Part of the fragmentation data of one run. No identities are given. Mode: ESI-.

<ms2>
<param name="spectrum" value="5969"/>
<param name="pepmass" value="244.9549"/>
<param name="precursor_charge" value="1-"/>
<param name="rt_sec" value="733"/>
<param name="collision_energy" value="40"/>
<mz>142.9254 143.9252 244.9554</mz>
<intensity>1000 85 467</intensity>
</ms2>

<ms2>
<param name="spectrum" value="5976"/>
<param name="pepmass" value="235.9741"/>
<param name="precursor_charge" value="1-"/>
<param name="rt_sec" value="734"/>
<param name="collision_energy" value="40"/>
<mz>59.0140 191.9847 235.9740</mz>
<intensity>1000 82 52</intensity>
</ms2>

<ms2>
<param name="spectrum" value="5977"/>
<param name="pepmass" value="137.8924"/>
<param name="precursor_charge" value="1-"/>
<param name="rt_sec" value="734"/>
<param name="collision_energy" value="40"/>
<mz>59.1950 69.5483 87.9731 129.0062 137.8921</mz>
<intensity>102 125 109 107 1000</intensity>
</ms2>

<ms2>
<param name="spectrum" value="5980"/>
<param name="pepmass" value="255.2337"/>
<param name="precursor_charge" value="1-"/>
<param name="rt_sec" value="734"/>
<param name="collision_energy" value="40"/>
<mz>63.8077 255.2337</mz>
<intensity>11 1000</intensity>
</ms2>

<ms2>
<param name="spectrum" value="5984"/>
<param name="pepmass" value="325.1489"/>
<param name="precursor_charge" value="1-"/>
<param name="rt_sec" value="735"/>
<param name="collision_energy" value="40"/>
<mz>134.0619 183.0123 302.2913 325.1479</mz>
<intensity>102 388 267 1000</intensity>
</ms2>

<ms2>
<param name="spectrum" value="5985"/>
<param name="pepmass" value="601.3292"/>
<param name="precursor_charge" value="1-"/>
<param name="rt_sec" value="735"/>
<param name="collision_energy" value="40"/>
<mz>51.0063 86.9745 277.6922 306.0779 478.3240 538.5705</mz>
<intensity>814 774 870 1000 941 990</intensity>
</ms2>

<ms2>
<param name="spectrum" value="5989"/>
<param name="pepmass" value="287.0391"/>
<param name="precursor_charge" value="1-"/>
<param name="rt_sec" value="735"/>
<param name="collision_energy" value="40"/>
<mz>133.8966 142.9252 149.0982 169.1703 251.1131 287.0393</mz>
<intensity>175 394 222 199 183 1000</intensity>
</ms2>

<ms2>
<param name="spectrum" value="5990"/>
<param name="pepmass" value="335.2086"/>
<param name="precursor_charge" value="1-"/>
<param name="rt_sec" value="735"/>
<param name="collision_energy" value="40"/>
<mz>87.9158 142.9250 230.0719 302.2930 303.1809 335.2059</mz>
<intensity>257 333 255 778 592 1000</intensity>
</ms2>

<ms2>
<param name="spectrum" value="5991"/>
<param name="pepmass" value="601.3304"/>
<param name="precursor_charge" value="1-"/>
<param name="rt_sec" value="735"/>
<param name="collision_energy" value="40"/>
<mz>55.9245 78.0512 128.9088 149.1001 231.0564 233.7417 273.9039 306.0747 581.9045</mz>
<intensity>562 654 636 850 724 704 742 1000 677</intensity>
</ms2>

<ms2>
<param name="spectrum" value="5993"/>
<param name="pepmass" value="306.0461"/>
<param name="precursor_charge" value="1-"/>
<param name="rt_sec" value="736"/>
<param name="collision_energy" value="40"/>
<mz>59.9665 61.0813 98.0266 108.0766 130.0175 131.0146 139.0053 174.0244 175.0214 244.0283 262.0384 288.0347 302.3052 306.0469</mz>
<intensity>101 107 103 91 227 278 91 1000 729 145 112 929 140 202</intensity>
</ms2>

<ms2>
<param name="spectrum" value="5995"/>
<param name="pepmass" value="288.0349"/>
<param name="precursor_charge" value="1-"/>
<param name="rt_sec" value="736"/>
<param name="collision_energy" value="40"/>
<mz>51.0240 142.9253 148.9878 281.0542 288.0349</mz>
<intensity>127 327 117 137 1000</intensity>
</ms2>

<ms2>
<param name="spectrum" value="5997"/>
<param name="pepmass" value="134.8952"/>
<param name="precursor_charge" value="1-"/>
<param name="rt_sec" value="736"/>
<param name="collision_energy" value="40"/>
<mz>99.9263 117.9196 134.8951</mz>
<intensity>56 10 1000</intensity>
</ms2>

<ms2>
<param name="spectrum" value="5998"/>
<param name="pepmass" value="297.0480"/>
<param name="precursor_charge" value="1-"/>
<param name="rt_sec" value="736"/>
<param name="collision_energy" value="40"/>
<mz>74.9909 149.0100 205.7621 244.1659 264.9854 281.0153 297.0479</mz>
<intensity>63 701 48 52 245 117 1000</intensity>
</ms2>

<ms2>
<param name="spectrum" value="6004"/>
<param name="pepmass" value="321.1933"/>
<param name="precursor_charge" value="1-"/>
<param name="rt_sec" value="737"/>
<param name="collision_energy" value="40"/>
<mz>74.9909 76.9703 78.0899 80.9656 94.9809 136.9740 142.9248 150.9895 152.9690 175.0212 287.1505 303.1823 305.1604 321.1930</mz>
<intensity>29 397 28 79 77 33 36 70 31 28 49 379 44 1000</intensity>
</ms2>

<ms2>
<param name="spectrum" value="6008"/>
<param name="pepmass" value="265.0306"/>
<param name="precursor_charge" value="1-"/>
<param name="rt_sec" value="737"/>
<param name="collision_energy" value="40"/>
<mz>101.1371 131.0139 133.0097 139.0268 142.9250 162.8323 168.9940 171.9742 221.0226 223.8035 246.2531 261.0955 265.0311</mz>
<intensity>56 259 1000 60 171 70 57 58 309 58 64 67 329</intensity>
</ms2>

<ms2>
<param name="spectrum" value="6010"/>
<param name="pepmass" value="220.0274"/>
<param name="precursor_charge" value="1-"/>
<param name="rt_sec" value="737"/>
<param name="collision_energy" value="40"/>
<mz>86.0104 87.0063 88.0061 89.0026 99.9260 117.9290 118.1327 142.9268 143.9254 176.0207 177.0176 202.0164 202.8509 220.0273</mz>
<intensity>18 17 62 79 15 26 15 17 66 23 17 30 17 1000</intensity>
</ms2>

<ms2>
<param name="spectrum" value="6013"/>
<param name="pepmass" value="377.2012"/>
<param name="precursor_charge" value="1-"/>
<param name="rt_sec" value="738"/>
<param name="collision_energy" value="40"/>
<mz>79.9578 80.9657 126.1386 377.1987</mz>
<intensity>985 395 170 1000</intensity>
</ms2>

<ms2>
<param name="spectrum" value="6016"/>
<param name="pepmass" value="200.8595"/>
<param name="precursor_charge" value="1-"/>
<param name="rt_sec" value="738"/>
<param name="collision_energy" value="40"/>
<mz>59.0140 99.9261 100.9262 200.8597</mz>
<intensity>47 1000 37 653</intensity>
</ms2>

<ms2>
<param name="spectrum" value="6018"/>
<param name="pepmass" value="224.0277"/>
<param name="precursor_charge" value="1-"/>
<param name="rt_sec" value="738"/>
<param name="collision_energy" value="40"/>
<mz>74.9908 216.0048 224.0296</mz>
<intensity>85 67 1000</intensity>
</ms2>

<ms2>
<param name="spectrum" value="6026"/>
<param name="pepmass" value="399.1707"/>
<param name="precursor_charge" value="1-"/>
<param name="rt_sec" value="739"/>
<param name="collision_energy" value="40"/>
<mz>129.9046 154.9479 262.1236 302.2799 399.1705</mz>
<intensity>37 1000 42 67 110</intensity>
</ms2>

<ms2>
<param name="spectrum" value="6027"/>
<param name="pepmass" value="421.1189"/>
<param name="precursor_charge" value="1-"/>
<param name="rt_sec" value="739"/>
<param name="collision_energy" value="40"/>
<mz>60.0863 70.0921 147.8700 251.9212 302.2995 316.0685 421.1165</mz>
<intensity>191 228 216 367 373 204 1000</intensity>
</ms2>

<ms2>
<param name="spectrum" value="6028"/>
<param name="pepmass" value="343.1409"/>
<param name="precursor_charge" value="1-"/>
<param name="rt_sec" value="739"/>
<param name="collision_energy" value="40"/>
<mz>70.9606 99.9262 141.9283 142.9255 151.9046 278.0389 289.6879 343.1396</mz>
<intensity>242 279 382 690 264 257 287 1000</intensity>
</ms2>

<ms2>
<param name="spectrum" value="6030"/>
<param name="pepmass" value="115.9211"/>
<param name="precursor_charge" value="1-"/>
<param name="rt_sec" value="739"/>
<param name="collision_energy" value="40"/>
<mz>99.9261 100.9264 115.9210</mz>
<intensity>408 15 1000</intensity>
</ms2>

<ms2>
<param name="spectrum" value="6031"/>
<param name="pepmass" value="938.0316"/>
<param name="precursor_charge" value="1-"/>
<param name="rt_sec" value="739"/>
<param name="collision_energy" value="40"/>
<mz>76.8760 82.0302 87.0566 96.0094 109.0410 110.0251 125.1420 127.0517 128.0357 129.0672 180.0794 208.1115 242.0017 256.1218 302.2909 542.6055 707.9272 924.8575</mz>
<intensity>348 372 403 1000 393 503 302 529 999 651 421 367 368 321 523 391 404 391</intensity>
</ms2>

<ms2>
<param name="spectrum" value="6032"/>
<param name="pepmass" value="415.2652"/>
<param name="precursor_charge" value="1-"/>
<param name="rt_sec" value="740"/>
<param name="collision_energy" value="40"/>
<mz>73.5198 75.0151 85.2992 119.1941 186.2059 302.2954</mz>
<intensity>245 236 231 280 242 1000</intensity>
</ms2>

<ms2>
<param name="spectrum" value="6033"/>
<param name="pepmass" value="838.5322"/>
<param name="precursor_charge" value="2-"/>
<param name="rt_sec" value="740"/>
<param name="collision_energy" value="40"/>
<mz>127.0513 128.0357 129.9016 153.0311 165.0544 180.0770 208.1095 224.1047 226.1207 368.1937 378.1460 568.2488 582.9301 826.8749 876.1716 883.7562 885.2710 1405.2653</mz>
<intensity>1000 865 262 434 263 339 883 579 463 277 267 301 278 329 318 494 310 320</intensity>
</ms2>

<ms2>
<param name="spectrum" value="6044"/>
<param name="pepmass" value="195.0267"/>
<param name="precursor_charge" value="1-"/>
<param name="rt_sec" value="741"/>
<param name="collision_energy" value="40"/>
<mz>77.0541 116.9293 131.0142 133.0099 175.0231 176.8952 177.0160</mz>
<intensity>230 259 626 273 291 1000 356</intensity>
</ms2>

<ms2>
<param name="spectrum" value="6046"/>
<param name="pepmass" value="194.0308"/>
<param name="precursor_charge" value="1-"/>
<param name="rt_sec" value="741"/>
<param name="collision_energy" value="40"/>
<mz>59.0141 102.0607 130.0172 131.0141 176.8962</mz>
<intensity>1000 376 524 478 659</intensity>
</ms2>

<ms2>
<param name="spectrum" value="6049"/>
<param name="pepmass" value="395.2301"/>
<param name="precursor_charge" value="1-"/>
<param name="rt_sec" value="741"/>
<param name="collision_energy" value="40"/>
<mz>59.0141 175.0685 202.9780 248.0239 302.2824</mz>
<intensity>1000 256 255 276 406</intensity>
</ms2>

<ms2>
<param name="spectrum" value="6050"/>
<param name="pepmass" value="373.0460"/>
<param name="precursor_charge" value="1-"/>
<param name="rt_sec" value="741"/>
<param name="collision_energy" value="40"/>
<mz>58.9677 190.9245 208.9765 225.0085 357.0159 358.9930 373.0463</mz>
<intensity>101 96 479 426 1000 126 287</intensity>
</ms2>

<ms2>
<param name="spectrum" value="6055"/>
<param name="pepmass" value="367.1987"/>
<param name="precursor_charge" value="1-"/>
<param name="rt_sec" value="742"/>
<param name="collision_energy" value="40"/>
<mz>50.1437 85.8421 86.1548 150.2810 169.5997 302.3015</mz>
<intensity>478 507 513 567 477 1000</intensity>
</ms2>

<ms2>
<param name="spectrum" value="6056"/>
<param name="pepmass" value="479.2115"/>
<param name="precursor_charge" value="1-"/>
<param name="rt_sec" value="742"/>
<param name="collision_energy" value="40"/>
<mz>64.9614 94.8646 218.9346 348.7311 479.2059</mz>
<intensity>210 204 204 248 1000</intensity>
</ms2>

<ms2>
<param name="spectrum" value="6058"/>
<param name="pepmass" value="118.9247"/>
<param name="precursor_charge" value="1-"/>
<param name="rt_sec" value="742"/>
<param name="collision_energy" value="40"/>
<mz>80.9760 99.9262 101.9243 101.9307 102.9303 118.9247</mz>
<intensity>8 27 78 19 8 1000</intensity>
</ms2>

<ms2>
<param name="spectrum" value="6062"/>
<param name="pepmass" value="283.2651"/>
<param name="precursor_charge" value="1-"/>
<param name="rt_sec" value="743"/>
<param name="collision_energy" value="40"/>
<mz>70.8155 283.2650</mz>
<intensity>11 1000</intensity>
</ms2>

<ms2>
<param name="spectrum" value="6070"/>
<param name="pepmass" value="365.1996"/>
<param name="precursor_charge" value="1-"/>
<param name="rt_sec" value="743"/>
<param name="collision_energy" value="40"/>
<mz>93.4491 104.8287 111.2478 129.3405 141.7063 178.7418</mz>
<intensity>860 929 851 875 935 1000</intensity>
</ms2>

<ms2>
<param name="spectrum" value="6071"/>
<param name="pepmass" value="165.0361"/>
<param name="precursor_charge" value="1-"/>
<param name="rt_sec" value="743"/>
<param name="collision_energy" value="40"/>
<mz>96.9626 111.0764 145.0301 149.0096</mz>
<intensity>270 211 1000 362</intensity>
</ms2>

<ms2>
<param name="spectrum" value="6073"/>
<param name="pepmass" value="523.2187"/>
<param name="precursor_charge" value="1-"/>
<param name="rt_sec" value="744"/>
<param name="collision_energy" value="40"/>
<mz>150.0062 173.9149 193.0902 302.2970 316.2603 505.2059</mz>
<intensity>344 400 334 499 352 1000</intensity>
</ms2>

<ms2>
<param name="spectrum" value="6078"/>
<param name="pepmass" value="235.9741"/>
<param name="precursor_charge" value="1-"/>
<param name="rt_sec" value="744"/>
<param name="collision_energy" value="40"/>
<mz>59.0140 191.9845 235.9741</mz>
<intensity>1000 76 54</intensity>
</ms2>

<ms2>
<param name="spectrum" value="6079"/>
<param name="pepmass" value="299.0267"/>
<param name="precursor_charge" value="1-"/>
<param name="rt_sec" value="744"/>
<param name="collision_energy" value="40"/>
<mz>118.9336 149.1265 184.9908 195.2429 199.8530 253.1774 282.9979 299.0277</mz>
<intensity>215 289 332 236 259 240 607 1000</intensity>
</ms2>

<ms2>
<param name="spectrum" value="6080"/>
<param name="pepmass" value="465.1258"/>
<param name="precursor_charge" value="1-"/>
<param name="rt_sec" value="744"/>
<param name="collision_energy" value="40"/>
<mz>68.0123 81.9774 101.1382 116.9288 172.8641 421.1176 465.1244</mz>
<intensity>530 375 503 1000 398 448 616</intensity>
</ms2>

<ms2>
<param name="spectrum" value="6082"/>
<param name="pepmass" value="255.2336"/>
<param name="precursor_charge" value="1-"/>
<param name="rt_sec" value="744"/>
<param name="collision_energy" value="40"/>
<mz>116.9286 255.2337</mz>
<intensity>6 1000</intensity>
</ms2>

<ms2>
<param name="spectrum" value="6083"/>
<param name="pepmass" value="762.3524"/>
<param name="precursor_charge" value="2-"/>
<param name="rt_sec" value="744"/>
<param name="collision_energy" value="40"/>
<mz>109.0416 110.0254 127.0523 128.0360 129.0669 151.0887 153.0317 180.0782 180.1149 208.1102 224.1059 225.1374 226.1214 302.2850 323.1357 602.2523 617.2573 646.1845</mz>
<intensity>420 421 1000 918 318 285 301 603 393 661 601 266 410 367 289 330 308 262</intensity>
</ms2>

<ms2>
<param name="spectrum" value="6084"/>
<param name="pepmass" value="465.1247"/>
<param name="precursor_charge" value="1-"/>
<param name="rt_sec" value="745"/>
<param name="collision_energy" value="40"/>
<mz>105.9585 116.9294 421.1205 465.1258</mz>
<intensity>437 1000 467 738</intensity>
</ms2>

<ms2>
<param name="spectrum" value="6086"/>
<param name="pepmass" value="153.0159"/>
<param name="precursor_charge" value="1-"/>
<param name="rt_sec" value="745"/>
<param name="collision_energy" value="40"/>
<mz>85.0032 101.1339 133.0097 149.1229 153.0158</mz>
<intensity>47 32 1000 36 233</intensity>
</ms2>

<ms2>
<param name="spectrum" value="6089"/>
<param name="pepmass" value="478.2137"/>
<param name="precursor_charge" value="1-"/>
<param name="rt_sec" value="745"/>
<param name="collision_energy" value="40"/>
<mz>120.0215 307.8688 463.9747 478.2134</mz>
<intensity>300 355 392 1000</intensity>
</ms2>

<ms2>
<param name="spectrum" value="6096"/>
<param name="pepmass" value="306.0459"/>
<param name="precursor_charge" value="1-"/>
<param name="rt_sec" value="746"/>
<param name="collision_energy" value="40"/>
<mz>75.0585 110.0636 130.0179 131.0142 149.1279 174.0247 175.0211 262.0401 288.0361 293.2134 302.2842 306.0462</mz>
<intensity>115 111 200 220 151 867 672 178 1000 133 169 253</intensity>
</ms2>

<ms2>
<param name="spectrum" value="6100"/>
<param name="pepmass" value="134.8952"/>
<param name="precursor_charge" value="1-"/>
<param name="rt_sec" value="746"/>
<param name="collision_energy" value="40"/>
<mz>99.9263 117.9191 134.8951</mz>
<intensity>58 12 1000</intensity>
</ms2>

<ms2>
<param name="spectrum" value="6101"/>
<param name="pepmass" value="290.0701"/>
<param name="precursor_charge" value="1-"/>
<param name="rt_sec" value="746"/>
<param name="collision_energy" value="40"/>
<mz>69.3937 77.7487 87.3862 144.0329 145.0293</mz>
<intensity>407 343 415 670 1000</intensity>
</ms2>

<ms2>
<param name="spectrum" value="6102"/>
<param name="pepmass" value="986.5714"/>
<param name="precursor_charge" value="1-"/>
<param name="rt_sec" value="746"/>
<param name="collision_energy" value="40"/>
<mz>110.0252 127.0523 128.0361 145.0968 315.0881 787.9002 943.3079 984.3246</mz>
<intensity>773 751 1000 526 606 690 762 833</intensity>
</ms2>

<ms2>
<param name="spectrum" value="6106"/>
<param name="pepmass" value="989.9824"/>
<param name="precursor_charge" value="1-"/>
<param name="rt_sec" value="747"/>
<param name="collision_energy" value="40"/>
<mz>73.0906 96.0095 109.0414 110.0255 127.0522 128.0361 180.0769 208.1101 226.1207 416.8555 431.9639 761.8934</mz>
<intensity>310 725 358 699 663 1000 371 700 450 370 433 443</intensity>
</ms2>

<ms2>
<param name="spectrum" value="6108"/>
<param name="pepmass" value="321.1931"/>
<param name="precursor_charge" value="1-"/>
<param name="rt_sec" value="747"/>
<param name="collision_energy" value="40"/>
<mz>59.8886 74.9909 76.9703 93.0015 94.9808 134.9936 142.9256 150.9889 152.9691 279.3481 282.8625 287.1497 303.0808 303.1823 305.1614 321.1929</mz>
<intensity>21 35 407 27 87 38 36 125 21 19 22 39 22 446 68 1000</intensity>
</ms2>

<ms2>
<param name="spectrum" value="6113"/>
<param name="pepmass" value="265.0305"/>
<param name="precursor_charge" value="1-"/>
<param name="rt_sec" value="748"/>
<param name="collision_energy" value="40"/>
<mz>131.0142 133.0095 142.9254 149.1551 197.0029 221.0247 247.0185 265.0307</mz>
<intensity>241 1000 218 71 63 256 110 285</intensity>
</ms2>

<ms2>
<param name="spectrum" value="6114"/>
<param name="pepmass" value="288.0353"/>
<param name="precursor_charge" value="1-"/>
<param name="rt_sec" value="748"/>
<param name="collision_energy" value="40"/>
<mz>142.9256 149.1040 233.0347 282.1655 288.0361</mz>
<intensity>255 166 144 158 1000</intensity>
</ms2>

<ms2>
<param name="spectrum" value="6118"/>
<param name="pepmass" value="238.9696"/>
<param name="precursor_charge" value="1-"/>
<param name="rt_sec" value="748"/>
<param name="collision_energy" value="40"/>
<mz>59.0140 61.0182 116.9290 149.0102 182.0821 194.9066 223.0289</mz>
<intensity>1000 81 246 620 67 95 236</intensity>
</ms2>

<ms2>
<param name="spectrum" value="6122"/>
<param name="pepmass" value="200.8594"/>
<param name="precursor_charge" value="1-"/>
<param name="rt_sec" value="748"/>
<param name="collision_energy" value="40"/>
<mz>59.0141 99.9261 100.9261 200.8596</mz>
<intensity>34 1000 44 698</intensity>
</ms2>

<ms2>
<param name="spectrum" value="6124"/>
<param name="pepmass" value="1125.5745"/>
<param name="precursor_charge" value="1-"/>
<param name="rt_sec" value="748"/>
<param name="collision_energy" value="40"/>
<mz>100.2716 120.8978 128.0348 199.3092 1111.9037</mz>
<intensity>601 622 601 694 1000</intensity>
</ms2>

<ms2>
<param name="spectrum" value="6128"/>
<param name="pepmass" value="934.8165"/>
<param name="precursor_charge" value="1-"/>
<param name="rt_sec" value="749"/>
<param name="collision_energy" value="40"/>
<mz>127.0520 187.8004 302.3097 479.8423 492.1518</mz>
<intensity>340 312 1000 330 316</intensity>
</ms2>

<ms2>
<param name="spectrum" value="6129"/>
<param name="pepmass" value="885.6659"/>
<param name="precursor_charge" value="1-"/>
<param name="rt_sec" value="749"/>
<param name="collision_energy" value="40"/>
<mz>118.0981 138.9371 163.8370 178.0585 292.9717 296.1492 644.2603 799.6573 824.1268</mz>
<intensity>790 800 786 779 860 1000 858 913 920</intensity>
</ms2>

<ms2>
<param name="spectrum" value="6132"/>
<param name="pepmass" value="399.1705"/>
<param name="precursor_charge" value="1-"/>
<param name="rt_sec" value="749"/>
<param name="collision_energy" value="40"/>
<mz>101.1376 123.8361 154.9478 172.9580 399.1692</mz>
<intensity>37 31 1000 77 100</intensity>
</ms2>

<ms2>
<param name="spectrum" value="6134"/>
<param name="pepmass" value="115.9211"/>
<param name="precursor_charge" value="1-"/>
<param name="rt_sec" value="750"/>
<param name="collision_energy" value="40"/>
<mz>99.9261 115.9210</mz>
<intensity>401 1000</intensity>
</ms2>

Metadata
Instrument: Thermo Q Exactive HF hybrid Orbitrap
Run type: pooled QC
Run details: material: Brain cortex; chromatography: Reversed phase; Thermo Hypersil GOLD aQ (100 x 2.1mm,1.9um)
Data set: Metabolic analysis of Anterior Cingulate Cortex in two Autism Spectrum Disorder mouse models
